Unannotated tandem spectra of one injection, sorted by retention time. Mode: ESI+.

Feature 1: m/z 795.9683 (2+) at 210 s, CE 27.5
{111.0438 | 7%; 113.0595 | 5%; 131.0701 | 7%; 133.0863 | 100%; 137.0598 | 7%; 155.0703 | 8%; 175.0964 | 7%; 177.1126 | 30%; 199.0971 | 5%; 221.1387 | 4%; 239.1497 | 8%; 243.1234 | 6%; 283.1758 | 5%; 287.1502 | 6%; 309.2794 | 81%; 327.2033 | 8%; 331.1767 | 5%; 375.2032 | 6%; 463.2571 | 5%}

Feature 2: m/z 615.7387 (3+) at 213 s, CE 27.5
{131.0700 | 5%; 133.0862 | 43%; 177.1115 | 9%; 177.6639 | 5%; 195.1241 | 8%; 239.1485 | 9%; 277.1213 | 8%; 309.2796 | 100%; 310.1943 | 6%; 310.2816 | 13%; 557.1644 | 62%; 657.2059 | 17%}

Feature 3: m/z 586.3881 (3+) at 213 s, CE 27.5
{127.2999 | 20%; 133.0860 | 68%; 135.5303 | 23%; 138.0576 | 24%; 166.2546 | 27%; 184.9734 | 30%; 245.9514 | 35%; 248.0595 | 35%; 283.2620 | 42%; 300.7317 | 37%; 305.0509 | 34%; 309.2797 | 68%; 459.2509 | 74%; 512.9605 | 44%; 518.3245 | 100%; 527.2548 | 72%; 606.3812 | 53%; 695.2971 | 49%; 805.7765 | 55%; 1030.1134 | 52%}

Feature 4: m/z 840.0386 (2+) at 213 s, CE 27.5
{131.0703 | 4%; 133.0864 | 46%; 177.1128 | 13%; 309.2795 | 100%; 310.2828 | 18%}

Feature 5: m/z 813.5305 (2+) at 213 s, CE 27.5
{133.0863 | 23%; 177.1128 | 7%; 283.2639 | 100%}

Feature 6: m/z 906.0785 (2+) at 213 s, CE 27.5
{133.0865 | 27%; 177.1123 | 9%; 309.2796 | 100%; 310.2831 | 21%}

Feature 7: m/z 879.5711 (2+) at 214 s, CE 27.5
{133.0863 | 30%; 177.1127 | 7%; 240.3501 | 4%; 242.6812 | 5%; 283.2638 | 100%; 284.2674 | 21%; 311.2944 | 5%; 467.9912 | 5%; 577.5631 | 5%; 589.1242 | 5%; 663.1373 | 5%; 952.7598 | 7%; 1277.4082 | 6%; 1448.3696 | 7%}

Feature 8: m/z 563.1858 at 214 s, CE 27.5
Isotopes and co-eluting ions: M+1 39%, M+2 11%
{58.0697 | 32%; 60.0535 | 29%; 67.0951 | 29%; 88.0328 | 32%; 91.9504 | 100%; 104.1078 | 99%; 153.0854 | 39%; 172.8808 | 33%; 200.2309 | 41%; 318.3324 | 38%; 456.7206 | 44%}

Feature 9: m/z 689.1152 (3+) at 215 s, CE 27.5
{177.1127 | 18%; 309.2796 | 100%; 310.2826 | 11%}

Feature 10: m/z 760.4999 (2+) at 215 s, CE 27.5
{111.0444 | 7%; 113.0601 | 6%; 131.0704 | 7%; 133.0863 | 80%; 137.0600 | 5%; 155.0706 | 8%; 175.0973 | 5%; 177.1127 | 25%; 199.0975 | 5%; 239.1494 | 5%; 243.1236 | 5%; 283.1756 | 5%; 287.1504 | 5%; 309.2794 | 100%; 331.1757 | 5%; 375.2007 | 5%}

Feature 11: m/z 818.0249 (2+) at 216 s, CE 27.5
{133.0863 | 39%; 177.1126 | 11%; 309.2795 | 100%}

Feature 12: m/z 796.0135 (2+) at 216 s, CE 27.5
{133.0864 | 45%; 155.0710 | 5%; 177.1129 | 13%; 239.1508 | 4%; 309.2795 | 100%; 310.2831 | 18%}

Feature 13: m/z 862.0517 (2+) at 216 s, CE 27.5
{133.0864 | 34%; 177.1129 | 11%; 309.2795 | 100%; 310.2828 | 19%}

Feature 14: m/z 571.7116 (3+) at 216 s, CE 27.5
{134.0905 | 15%; 155.8046 | 15%; 161.8684 | 13%; 184.0736 | 71%; 226.4057 | 20%; 445.2729 | 67%; 504.3473 | 57%; 504.9325 | 20%; 512.2889 | 78%; 512.4211 | 21%; 513.2881 | 100%; 783.2099 | 30%; 873.1498 | 26%; 888.1019 | 23%; 927.7231 | 31%; 985.3559 | 33%; 1335.7159 | 29%}

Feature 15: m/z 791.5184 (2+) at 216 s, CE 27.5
{133.0864 | 31%; 177.1124 | 9%; 283.2326 | 5%; 283.2639 | 100%; 309.2812 | 7%}

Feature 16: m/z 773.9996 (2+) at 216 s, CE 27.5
{133.0863 | 57%; 137.0600 | 4%; 177.1126 | 17%; 239.1495 | 4%; 287.1506 | 5%; 309.2795 | 100%; 310.2830 | 4%}

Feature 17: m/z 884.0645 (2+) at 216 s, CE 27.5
{133.0863 | 30%; 177.1120 | 10%; 309.2794 | 100%; 310.2818 | 6%}

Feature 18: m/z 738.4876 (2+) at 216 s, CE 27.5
{111.0444 | 8%; 113.0599 | 5%; 131.0708 | 8%; 133.0863 | 100%; 137.0602 | 8%; 155.0705 | 10%; 177.1125 | 29%; 195.1236 | 6%; 199.0972 | 8%; 221.1402 | 4%; 239.1502 | 7%; 243.1236 | 6%; 283.1757 | 6%; 287.1494 | 7%; 309.2793 | 99%; 331.1758 | 7%; 375.2025 | 5%}

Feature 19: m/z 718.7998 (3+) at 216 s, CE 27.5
{177.1125 | 16%; 184.0746 | 4%; 199.0996 | 5%; 243.1241 | 4%; 309.2791 | 100%; 310.2835 | 20%; 335.8558 | 5%; 807.4313 | 6%; 1085.4451 | 6%; 1260.4628 | 6%; 2040.2195 | 7%}

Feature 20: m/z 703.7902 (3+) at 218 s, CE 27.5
{177.1120 | 11%; 283.1772 | 4%; 283.2635 | 33%; 309.2795 | 100%; 310.2843 | 8%; 327.2014 | 5%; 595.1661 | 4%}

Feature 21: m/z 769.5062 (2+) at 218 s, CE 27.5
{131.0700 | 4%; 133.0863 | 36%; 151.6348 | 4%; 177.1132 | 12%; 186.9361 | 4%; 283.2640 | 100%; 284.2675 | 19%; 427.9404 | 5%; 829.1082 | 5%; 907.9310 | 5%}

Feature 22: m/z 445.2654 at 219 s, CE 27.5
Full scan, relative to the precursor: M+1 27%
{56.0234 | 11%; 91.9489 | 26%; 91.9544 | 25%; 108.9607 | 10%; 146.9825 | 14%; 285.8467 | 16%; 316.2570 | 11%; 445.2707 | 100%}

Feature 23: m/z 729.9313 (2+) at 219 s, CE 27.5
{111.0443 | 4%; 113.0603 | 4%; 131.0708 | 6%; 133.0863 | 70%; 137.0602 | 6%; 155.0709 | 6%; 177.1132 | 17%; 243.1230 | 6%; 287.1488 | 5%; 309.2795 | 100%; 331.1748 | 4%}

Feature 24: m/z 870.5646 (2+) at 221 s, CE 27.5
{133.0864 | 28%; 177.1126 | 9%; 309.2795 | 100%}

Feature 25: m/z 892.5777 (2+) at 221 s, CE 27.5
{133.0863 | 23%; 177.1123 | 8%; 309.2795 | 100%}

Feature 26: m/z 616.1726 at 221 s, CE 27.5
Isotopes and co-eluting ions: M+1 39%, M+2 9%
{61.9066 | 1%; 89.0599 | 2%; 91.9487 | 2%; 133.0864 | 1%; 557.0773 | 1%; 557.1656 | 30%; 616.1786 | 100%}

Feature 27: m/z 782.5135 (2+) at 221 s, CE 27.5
{133.0863 | 28%; 177.1127 | 9%; 309.2795 | 100%}

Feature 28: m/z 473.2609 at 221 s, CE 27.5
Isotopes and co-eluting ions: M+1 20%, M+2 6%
{52.0486 | 4%; 91.9507 | 11%; 140.9726 | 6%; 146.9819 | 48%; 152.9195 | 5%; 269.1930 | 6%; 327.2899 | 25%; 473.2646 | 100%}

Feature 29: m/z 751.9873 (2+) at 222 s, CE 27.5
{131.0708 | 5%; 133.0863 | 49%; 155.0710 | 4%; 177.1123 | 11%; 309.2793 | 100%}

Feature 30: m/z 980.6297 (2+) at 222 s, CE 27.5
{139.3996 | 8%; 150.9355 | 8%; 163.8480 | 9%; 175.4954 | 10%; 180.6578 | 11%; 186.5656 | 10%; 309.2794 | 100%; 360.3495 | 14%; 485.9496 | 14%; 547.3630 | 15%; 709.3871 | 15%; 718.8860 | 18%; 741.8765 | 15%; 962.6368 | 17%; 1042.1710 | 17%; 1170.1536 | 17%; 1605.0165 | 19%; 1821.0983 | 20%; 1842.1714 | 19%}

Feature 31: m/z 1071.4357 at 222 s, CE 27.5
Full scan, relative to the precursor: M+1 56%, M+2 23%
{91.9530 | 100%; 202.0473 | 33%; 235.0362 | 34%; 259.9178 | 36%; 342.7435 | 36%; 349.7446 | 37%; 389.2108 | 55%; 530.0894 | 41%; 544.1547 | 38%; 547.2194 | 56%; 779.1402 | 49%}

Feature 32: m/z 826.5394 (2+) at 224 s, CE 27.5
{133.0863 | 28%; 177.1125 | 8%; 309.2794 | 100%; 310.2823 | 5%}

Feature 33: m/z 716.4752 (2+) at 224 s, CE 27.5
{111.0446 | 6%; 133.0863 | 44%; 177.1130 | 12%; 184.0745 | 5%; 239.1497 | 4%; 243.1235 | 5%; 287.1497 | 7%; 309.2795 | 100%; 310.2829 | 5%}

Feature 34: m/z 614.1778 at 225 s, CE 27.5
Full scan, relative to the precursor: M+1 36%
{91.9507 | 14%; 99.0134 | 4%; 179.9808 | 5%; 225.9505 | 4%; 308.8927 | 4%; 358.4164 | 4%; 473.9063 | 4%; 555.1730 | 32%; 614.1827 | 100%}

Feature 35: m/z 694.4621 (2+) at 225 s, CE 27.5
{109.1018 | 6%; 111.0443 | 5%; 133.0862 | 48%; 155.0711 | 5%; 175.0972 | 6%; 177.1127 | 14%; 184.0733 | 6%; 195.1241 | 7%; 199.0984 | 4%; 243.1218 | 7%; 307.2631 | 11%; 309.2798 | 100%; 791.5942 | 4%}

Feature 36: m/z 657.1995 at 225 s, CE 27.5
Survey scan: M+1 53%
{557.1659 | 11%; 616.1787 | 100%}

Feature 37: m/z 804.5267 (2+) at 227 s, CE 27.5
{133.0863 | 25%; 177.1125 | 9%; 309.2794 | 100%}

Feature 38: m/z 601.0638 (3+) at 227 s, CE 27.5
{133.0861 | 8%; 135.1711 | 6%; 178.5383 | 6%; 184.0736 | 100%; 185.0774 | 17%; 190.1232 | 6%; 221.6069 | 7%; 309.2810 | 9%; 329.4142 | 10%; 341.3064 | 18%; 370.6694 | 9%; 388.5302 | 9%; 403.7332 | 8%; 441.3456 | 9%; 494.0595 | 9%; 1134.0562 | 13%}

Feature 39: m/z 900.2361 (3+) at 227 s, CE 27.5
{189.8021 | 9%; 215.9510 | 10%; 230.8930 | 11%; 245.5128 | 10%; 247.9872 | 10%; 309.2815 | 17%; 311.2943 | 100%; 312.3005 | 14%; 422.6221 | 12%; 435.0675 | 14%; 436.4987 | 14%; 510.4975 | 15%; 546.3503 | 16%; 667.8289 | 14%; 1913.7806 | 16%}

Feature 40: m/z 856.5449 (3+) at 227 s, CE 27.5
{177.1129 | 23%; 309.2804 | 16%; 311.2954 | 100%; 312.2989 | 17%; 638.7277 | 16%; 1099.5161 | 16%}

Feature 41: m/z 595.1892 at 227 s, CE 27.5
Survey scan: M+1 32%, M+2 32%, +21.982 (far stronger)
{68.8828 | 22%; 91.9491 | 74%; 114.0509 | 20%; 117.0315 | 84%; 184.9011 | 22%; 401.2133 | 100%; 573.3604 | 26%}

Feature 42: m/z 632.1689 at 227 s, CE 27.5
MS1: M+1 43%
{86.0906 | 17%; 91.9491 | 33%; 91.9546 | 32%; 180.0748 | 16%; 185.1002 | 15%; 336.2101 | 18%; 360.7707 | 17%; 462.4933 | 21%; 572.1485 | 38%; 573.1567 | 28%; 614.1599 | 22%; 632.1754 | 100%}

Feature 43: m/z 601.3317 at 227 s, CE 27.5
{86.0965 | 15%; 91.9535 | 65%; 135.1778 | 12%; 174.7854 | 11%; 184.0738 | 100%; 185.0773 | 16%; 341.3051 | 14%; 395.0512 | 13%; 488.3918 | 18%}

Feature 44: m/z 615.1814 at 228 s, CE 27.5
{62.9613 | 12%; 86.0968 | 19%; 91.9520 | 49%; 98.0658 | 15%; 146.9822 | 86%; 223.9812 | 13%; 342.3108 | 33%; 487.2780 | 16%; 488.2829 | 61%; 547.3568 | 32%; 556.1696 | 30%; 615.1860 | 100%}

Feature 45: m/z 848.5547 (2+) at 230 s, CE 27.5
{133.0863 | 39%; 177.1122 | 11%; 309.2795 | 100%; 310.2820 | 18%; 1111.7361 | 4%}

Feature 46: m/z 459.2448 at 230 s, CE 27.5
{91.9495 | 100%; 91.9548 | 37%; 101.0994 | 29%; 146.9820 | 43%; 258.0456 | 35%; 258.7247 | 32%; 441.7827 | 35%; 459.2488 | 61%}

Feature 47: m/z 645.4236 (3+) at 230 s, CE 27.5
{255.4564 | 29%; 309.2793 | 49%; 462.1686 | 31%; 465.2371 | 100%; 470.1471 | 33%; 482.7522 | 37%; 528.2036 | 33%; 960.3394 | 37%; 1479.8619 | 54%}

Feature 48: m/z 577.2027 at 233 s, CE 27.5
{71.5412 | 16%; 77.2557 | 17%; 91.9531 | 100%; 92.7371 | 16%; 153.1030 | 17%; 170.4754 | 21%}

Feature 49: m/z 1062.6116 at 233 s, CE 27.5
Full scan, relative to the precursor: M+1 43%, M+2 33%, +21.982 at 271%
{89.0603 | 100%; 91.9542 | 89%; 104.1077 | 33%; 146.9816 | 40%; 283.2649 | 58%; 284.1741 | 31%; 341.3051 | 36%; 429.2858 | 34%; 471.5261 | 32%; 487.2780 | 52%}

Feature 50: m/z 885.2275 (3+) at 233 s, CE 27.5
{184.5374 | 17%; 194.3849 | 21%; 246.9641 | 20%; 309.2802 | 47%; 311.2953 | 100%; 375.8885 | 23%; 697.9028 | 29%; 818.0679 | 29%; 2038.5143 | 30%}

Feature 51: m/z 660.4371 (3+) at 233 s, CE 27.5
{144.9553 | 21%; 155.3995 | 16%; 169.2227 | 19%; 171.3515 | 17%; 184.0735 | 100%; 191.6678 | 19%; 249.7772 | 21%; 270.0125 | 21%; 309.2808 | 33%; 311.2956 | 68%; 345.0044 | 22%; 619.1811 | 38%; 838.9766 | 29%; 947.5914 | 29%; 1458.4985 | 30%}

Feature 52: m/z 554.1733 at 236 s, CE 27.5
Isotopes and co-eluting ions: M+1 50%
{58.9132 | 16%; 91.9509 | 64%; 104.1072 | 100%; 184.0734 | 36%; 202.0933 | 22%; 249.2293 | 26%}

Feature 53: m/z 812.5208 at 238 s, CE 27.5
{64.0651 | 26%; 89.0599 | 88%; 91.9541 | 100%; 108.9616 | 29%; 133.0871 | 38%; 166.9493 | 34%; 184.0737 | 46%; 271.3018 | 40%; 316.7174 | 35%; 436.7468 | 39%; 535.5829 | 38%; 665.6492 | 39%}

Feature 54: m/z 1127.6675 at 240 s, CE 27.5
{91.9499 | 100%; 104.1074 | 84%; 193.1072 | 20%; 210.0960 | 20%; 338.8050 | 19%; 487.2793 | 50%; 546.3508 | 32%; 1075.3602 | 27%}

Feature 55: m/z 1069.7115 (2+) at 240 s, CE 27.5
{487.2809 | 100%; 546.3547 | 86%}

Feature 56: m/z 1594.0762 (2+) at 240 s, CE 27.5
{487.2809 | 66%; 488.2843 | 17%; 538.3880 | 4%; 546.3547 | 100%; 547.3579 | 33%; 1069.7216 | 10%; 1070.7234 | 10%}

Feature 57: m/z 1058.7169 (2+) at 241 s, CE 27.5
{184.0740 | 100%; 288.3005 | 21%; 297.2507 | 21%; 316.0812 | 21%; 386.0673 | 23%; 432.1419 | 24%; 506.3606 | 33%; 524.3719 | 51%}

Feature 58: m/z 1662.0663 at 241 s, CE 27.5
{233.1545 | 5%; 273.6351 | 5%; 403.9250 | 6%; 469.5781 | 6%; 487.2813 | 84%; 488.2834 | 26%; 546.3539 | 100%; 547.3574 | 30%}

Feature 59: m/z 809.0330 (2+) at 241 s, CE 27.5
{114.9447 | 43%; 177.8479 | 51%; 186.3027 | 57%; 491.9229 | 72%; 559.4028 | 78%; 949.8948 | 100%; 1011.0411 | 95%}

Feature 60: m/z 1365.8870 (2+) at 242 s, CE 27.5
{487.2807 | 66%; 488.2852 | 8%; 538.3895 | 4%; 546.3548 | 100%; 547.3579 | 15%; 1069.7192 | 12%}

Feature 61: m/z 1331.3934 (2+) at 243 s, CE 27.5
{487.2810 | 81%; 488.2845 | 11%; 546.3548 | 100%; 547.3580 | 17%; 1069.7212 | 9%}

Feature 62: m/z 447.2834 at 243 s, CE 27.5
{91.9507 | 70%; 125.0005 | 70%; 163.0159 | 100%; 391.3207 | 26%; 415.9620 | 29%}

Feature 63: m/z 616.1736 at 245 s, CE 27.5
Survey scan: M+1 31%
{91.9498 | 15%; 362.2665 | 4%; 406.7170 | 3%; 489.2866 | 4%; 557.1656 | 30%; 616.1786 | 100%}

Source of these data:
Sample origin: Mus musculus
Instrument: Thermo Q Exactive Orbitrap
This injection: treatment: vehicle; material: blood plasma; medium: control diet; diet: ctrl; chromatography: Reversed phase; Thermo Acclaim C30 (150 x 2.1mm,3um)
Study: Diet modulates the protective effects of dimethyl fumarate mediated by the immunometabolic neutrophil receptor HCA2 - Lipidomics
